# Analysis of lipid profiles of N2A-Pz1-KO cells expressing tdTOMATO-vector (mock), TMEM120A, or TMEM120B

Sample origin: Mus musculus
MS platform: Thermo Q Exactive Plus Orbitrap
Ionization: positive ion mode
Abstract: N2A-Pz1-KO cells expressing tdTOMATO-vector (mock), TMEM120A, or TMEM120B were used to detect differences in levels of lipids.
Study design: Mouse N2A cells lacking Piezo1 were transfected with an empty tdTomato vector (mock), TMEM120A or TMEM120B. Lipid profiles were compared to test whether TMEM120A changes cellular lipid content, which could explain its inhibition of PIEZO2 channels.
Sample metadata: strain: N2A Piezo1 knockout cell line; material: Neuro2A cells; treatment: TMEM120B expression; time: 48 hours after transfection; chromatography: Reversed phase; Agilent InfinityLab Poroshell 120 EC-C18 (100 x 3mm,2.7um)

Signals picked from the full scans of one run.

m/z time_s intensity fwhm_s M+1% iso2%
555.8889 368 2.0e5 119 18 -
425.1562 391 2.9e5 16 - -
403.1745 392 1.7e5 15 - -
420.2008 393 1.9e5 13 28 -
445.2324 396 1.3e5 12 - -
446.2528 396 1.0e5 12 34 -
448.2128 396 8.9e4 11 23 -
425.1352 397 1.9e5 11 27 -
378.2115 397 8.3e4 12 17 -
460.2684 397 4.0e5 12 31 -
430.2024 397 1.2e5 11 22 -
500.2803 397 1.1e5 11 28 -
418.2215 398 2.0e5 12 27 -
389.1860 398 1.5e5 11 13 -
385.1638 398 9.7e4 13 27 -
360.9562 399 9.4e4 84 - -
319.1857 400 6.9e5 11 - -
403.2796 400 1.0e5 11 22 -
302.1592 401 3.2e5 11 - -
324.1410 401 1.0e5 11 - -
332.9938 402 2.1e5 53 - -
389.2637 402 2.1e5 11 - -
320.1890 402 1.2e5 10 - -
350.9664 403 8.5e4 58 - -
466.1747 405 3.1e5 12 - -
449.1481 405 1.2e5 12 28 -
348.9661 407 2.7e5 54 - -
370.9116 408 1.8e5 59 11 34
498.2819 412 4.3e5 17 26 -
348.3101 412 1.2e5 12 - -
316.2841 418 1.2e5 13 - -
311.1848 418 2.6e5 12 18 -
456.2349 418 1.2e5 16 23 -
318.2995 419 6.8e5 12 19 -
356.2788 419 1.1e5 13 - -
370.2945 420 1.0e5 12 - -
362.2872 421 2.1e5 11 16 -
361.2908 421 9.6e4 12 17 35
317.2840 421 3.8e5 12 13 74
420.2009 423 1.9e5 11 25 -
414.1121 429 1.2e5 44 - -
416.1092 431 1.1e5 50 16 34
331.0017 431 2.2e5 53 - -
361.3418 433 1.4e5 12 25 -
334.2946 436 8.9e4 13 22 -
594.1598 439 1.5e5 12 34 8
402.2268 441 7.5e5 52 - -
332.2960 441 3.2e5 40 - -
306.2633 441 8.8e4 73 - -
361.1832 441 8.1e4 39 - -
334.2752 442 1.2e5 13 - -
331.2997 442 8.6e4 37 - -
488.2999 442 8.0e4 14 - -
502.3156 443 4.5e5 12 32 5
416.2424 443 3.3e5 51 26 -
403.2301 443 2.2e5 52 - -
516.3313 443 2.0e5 12 35 -
415.2108 443 6.1e5 12 27 5
301.2844 443 5.2e5 12 - -
354.2843 443 2.4e5 48 - -
460.2686 443 2.3e5 12 - -
333.1519 444 3.4e5 59 7 -
437.1927 445 1.5e5 12 - -
302.2878 445 1.0e5 10 10 -
358.2219 445 8.2e4 46 - -
307.2473 446 2.4e5 56 18 -
324.2739 447 1.8e5 54 19 -
312.2197 451 8.4e4 3 - -
312.2198 453 8.9e4 4 19 -
388.3049 458 1.1e5 15 - -
343.2948 459 3.7e5 14 - -
431.2186 459 1.9e5 22 30 -
410.2399 460 1.0e5 23 - -
432.2501 460 1.8e5 11 - -
365.2768 460 1.3e5 13 13 -
409.1743 461 4.3e5 10 21 -
488.3128 461 3.6e5 11 28 -
409.2366 461 3.4e5 22 - -
474.2972 461 3.3e5 11 25 5
404.2189 462 2.6e5 12 22 -
485.2567 463 8.7e4 16 15 -
568.3472 463 7.9e4 18 32 -
484.2534 465 3.1e5 19 - -
382.3156 465 3.4e5 43 22 -
332.2789 466 8.3e4 33 - -
346.3308 466 8.0e4 11 28 -
440.2764 466 1.7e5 11 23 -
327.2134 466 1.2e5 39 - -
320.2425 466 1.1e5 37 - -
305.2316 468 1.3e5 32 - -
302.3047 468 5.4e5 12 - -
616.1755 468 3.7e5 12 41 -
469.4025 468 2.1e5 12 24 -
370.2944 469 8.0e4 21 - -
455.3867 471 3.3e5 13 23 -
310.2006 471 2.5e5 26 - -
303.3080 471 1.1e5 12 - -
470.3022 471 8.9e4 11 36 -
311.1256 472 2.0e5 17 16 -
441.3712 472 1.6e5 13 22 -
322.2581 473 2.5e5 42 - -
330.2631 473 2.7e5 13 - -
335.2183 475 1.6e5 14 21 -
313.2367 475 1.1e5 13 - -
437.3728 476 3.3e5 12 - -
459.3546 476 1.5e5 12 30 -
360.3271 476 1.2e5 29 - -
332.1190 476 8.2e4 8 - -
414.1820 477 5.5e5 12 - -
302.1381 477 4.5e5 27 24 -
458.8603 477 1.5e5 18 - -
438.3763 477 9.6e4 13 - -
542.3079 477 8.4e4 23 - -
428.1979 478 5.2e5 12 29 5
349.0591 478 1.4e5 13 22 -
344.1039 478 1.1e5 12 25 -
468.8432 478 9.0e4 22 - -
324.2501 479 7.6e5 11 18 -
307.0934 479 4.3e5 27 20 -
415.1854 479 1.5e5 12 - -
414.3205 479 1.4e5 16 - -
403.3885 479 1.2e5 10 26 -
372.1351 479 8.2e4 12 28 -
433.8877 479 2.3e5 23 - -
389.3728 479 2.2e5 11 26 -
453.8725 479 1.6e5 21 - -
448.9172 480 1.6e5 20 - -
330.1693 480 9.7e4 26 26 -
347.3260 480 1.1e5 12 36 -
429.8938 481 1.5e5 22 - -
436.8784 481 2.4e5 21 - -
453.9049 482 1.2e5 23 - -
436.2390 482 9.7e4 21 36 -
374.3254 482 8.0e4 10 - -
477.9422 482 2.5e5 23 - -
473.9481 482 1.7e5 23 - -
500.2609 482 1.5e5 17 - -
470.8404 482 8.2e4 23 - -
450.9141 483 1.1e5 24 - -
435.8847 484 1.1e5 19 - -
344.3150 484 9.9e4 11 - -
328.2146 484 8.4e4 8 - -
349.1343 484 7.9e4 18 - -
450.8721 485 8.0e5 22 11 -
466.2919 485 1.6e5 15 27 -
451.9079 485 5.4e5 23 - -
456.8632 485 5.2e5 23 - -
475.9452 485 3.0e5 24 - -
707.2811 485 2.0e5 15 - -
362.1866 485 1.5e5 19 - -
450.2546 485 9.8e4 21 - -
445.9168 486 7.3e5 23 11 -
441.3329 486 3.9e5 11 - -
381.1090 486 1.5e5 19 - -
331.1872 486 1.4e5 13 25 -
479.9392 486 1.2e5 24 - -
442.3364 487 1.4e5 12 23 -
401.2062 488 9.4e4 19 26 -
338.2893 488 8.9e4 23 23 -
416.2422 488 8.1e5 21 - -
311.2573 489 1.4e5 19 25 -
708.2845 489 1.2e5 13 26 -
417.2455 490 2.2e5 20 - -
318.2995 490 1.9e5 17 19 -
329.3154 491 3.0e5 12 - -
350.1720 491 2.0e5 11 - -
374.1952 491 1.9e5 21 - -
504.3191 491 8.8e4 12 - -
310.2343 491 3.3e5 11 - -
432.2645 491 2.4e5 21 - -
416.2667 492 1.3e5 10 20 -
553.2761 492 9.2e4 13 - -
330.2090 492 2.3e5 16 16 -
528.3369 492 1.4e5 10 23 -
304.2475 492 8.8e4 14 - -
518.2480 492 8.4e4 17 - -
460.2928 493 1.4e5 12 25 -
335.1644 493 1.2e5 16 24 -
501.4074 493 8.4e4 12 - -
572.4357 493 9.3e4 9 32 -
340.2511 494 9.4e4 11 - -
357.1463 495 1.3e5 15 27 -
317.2077 495 8.4e4 8 - -
335.2784 495 3.9e5 20 21 -
440.2668 495 9.9e4 12 - -
380.3361 495 9.8e4 13 - -
528.4096 497 1.3e5 12 34 -
422.3830 498 1.5e5 15 29 -
378.3567 499 5.5e5 15 24 -
301.1766 499 3.9e5 16 20 -
392.3724 499 2.1e5 17 - -
357.2603 499 1.7e5 17 - -
436.3987 499 1.1e5 13 - -
483.2707 499 1.0e5 13 - -
361.2722 500 5.3e5 11 26 -
336.3100 500 2.4e5 19 - -
664.4615 500 8.3e4 16 40 -
725.3490 502 4.0e5 12 - -
484.3834 502 2.2e5 11 31 -
620.4355 502 1.2e5 6 - -
